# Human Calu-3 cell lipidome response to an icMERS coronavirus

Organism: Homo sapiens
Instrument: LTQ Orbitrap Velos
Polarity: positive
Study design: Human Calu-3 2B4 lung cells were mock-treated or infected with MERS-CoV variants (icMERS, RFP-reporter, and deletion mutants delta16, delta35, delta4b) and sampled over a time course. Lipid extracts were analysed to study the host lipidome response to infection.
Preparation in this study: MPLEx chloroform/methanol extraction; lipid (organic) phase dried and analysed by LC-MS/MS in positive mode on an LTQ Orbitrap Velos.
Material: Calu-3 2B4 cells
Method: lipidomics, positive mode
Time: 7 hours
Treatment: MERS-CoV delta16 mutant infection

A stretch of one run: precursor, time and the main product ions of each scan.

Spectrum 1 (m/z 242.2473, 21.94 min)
moz:225.2277, i:810 / moz:224.2052, i:999 / moz:213.0190, i:52 / moz:205.2469, i:108 / moz:199.9982, i:85 / moz:192.8294, i:104 / moz:189.2124, i:47 / moz:183.0590, i:88 / moz:182.0392, i:93 / moz:168.0283, i:77 / moz:166.0854, i:117 / moz:158.1691, i:169 / moz:157.1142, i:69 / moz:152.0527, i:134 / moz:151.0739, i:93 / moz:117.0387, i:45 / moz:116.0565, i:445 / moz:109.0955, i:183 / moz:102.0961, i:282 / moz:97.1285, i:125 / moz:88.0331, i:113 / moz:73.9915, i:175

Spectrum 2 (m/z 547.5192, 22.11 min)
moz:280.2785, i:999 / moz:268.2692, i:386 / moz:263.2290, i:135 / moz:245.2328, i:64

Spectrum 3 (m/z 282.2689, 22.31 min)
moz:265.2136, i:999 / moz:264.2490, i:239 / moz:247.1972, i:400 / moz:246.2123, i:101

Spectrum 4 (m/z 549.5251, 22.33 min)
moz:532.5617, i:44 / moz:531.4594, i:145 / moz:462.3265, i:45 / moz:282.2437, i:562 / moz:281.2196, i:999 / moz:280.2370, i:448 / moz:270.2232, i:185 / moz:269.2185, i:336 / moz:268.2162, i:187 / moz:265.3065, i:108 / moz:264.2641, i:111 / moz:263.2946, i:63 / moz:246.2194, i:54

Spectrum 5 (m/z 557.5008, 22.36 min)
moz:549.6328, i:70 / moz:540.6165, i:999 / moz:539.5881, i:397 / moz:523.5994, i:142 / moz:522.8383, i:268 / moz:521.4932, i:69 / moz:515.3304, i:98 / moz:505.6057, i:145 / moz:499.5110, i:304 / moz:497.3771, i:228 / moz:483.4761, i:84 / moz:473.0489, i:83 / moz:472.3381, i:91 / moz:416.3296, i:153 / moz:409.4224, i:111 / moz:377.3951, i:90 / moz:363.2210, i:102 / moz:337.1860, i:122 / moz:330.3040, i:156 / moz:293.3210, i:62 / moz:290.3194, i:214 / moz:284.3371, i:103

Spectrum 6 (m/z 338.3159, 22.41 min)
moz:321.3161, i:517 / moz:303.3002, i:381 / moz:275.2197, i:346 / moz:271.8348, i:352 / moz:174.1530, i:291 / moz:128.9534, i:999 / moz:92.8864, i:304

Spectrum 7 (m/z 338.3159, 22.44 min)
moz:320.3994, i:999 / moz:308.3606, i:57 / moz:303.3776, i:553 / moz:302.1183, i:154 / moz:296.2106, i:294 / moz:292.2962, i:159 / moz:285.3353, i:186 / moz:282.3116, i:154 / moz:279.1982, i:122 / moz:278.2914, i:355 / moz:268.7032, i:96 / moz:254.2343, i:213 / moz:253.1100, i:125 / moz:250.1520, i:130 / moz:236.0540, i:100 / moz:230.2403, i:131 / moz:212.2313, i:135 / moz:209.2528, i:76 / moz:153.0371, i:56 / moz:149.1967, i:59 / moz:121.0896, i:152 / moz:109.0856, i:88

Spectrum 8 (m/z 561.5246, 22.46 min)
moz:544.5851, i:129 / moz:543.4636, i:150 / moz:526.5231, i:48 / moz:461.3310, i:59 / moz:282.2665, i:559 / moz:281.2282, i:999 / moz:280.2567, i:519 / moz:265.2708, i:64 / moz:264.1791, i:93 / moz:263.3119, i:86 / moz:246.2466, i:64

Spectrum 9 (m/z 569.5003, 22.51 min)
moz:560.9984, i:145 / moz:553.5974, i:107 / moz:552.5260, i:630 / moz:551.4780, i:514 / moz:535.6661, i:108 / moz:534.4922, i:88 / moz:533.5626, i:91 / moz:511.5839, i:167 / moz:509.4323, i:471 / moz:484.2511, i:264 / moz:483.2630, i:999 / moz:481.5604, i:111 / moz:467.3785, i:108 / moz:465.3999, i:345 / moz:439.3149, i:89 / moz:437.4441, i:104 / moz:433.3372, i:90 / moz:407.3961, i:119 / moz:379.4330, i:119 / moz:339.4091, i:101 / moz:290.3173, i:107 / moz:267.2881, i:109

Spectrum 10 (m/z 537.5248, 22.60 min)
moz:520.3464, i:77 / moz:519.4526, i:73 / moz:270.2207, i:514 / moz:269.2419, i:999 / moz:268.2230, i:532

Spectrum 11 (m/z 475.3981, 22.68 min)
moz:461.4912, i:54 / moz:460.4850, i:193 / moz:457.3560, i:49 / moz:419.1628, i:97 / moz:403.4499, i:57 / moz:364.3472, i:113 / moz:363.3463, i:999 / moz:321.3154, i:258 / moz:209.1414, i:42

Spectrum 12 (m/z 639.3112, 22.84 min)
moz:639.3125, i:110 / moz:583.2480, i:999 / moz:582.2450, i:229 / moz:527.1854, i:399 / moz:526.1837, i:179 / moz:395.0911, i:116 / moz:394.0894, i:129 / moz:393.0864, i:75 / moz:339.0281, i:41 / moz:338.0267, i:54 / moz:337.0242, i:48
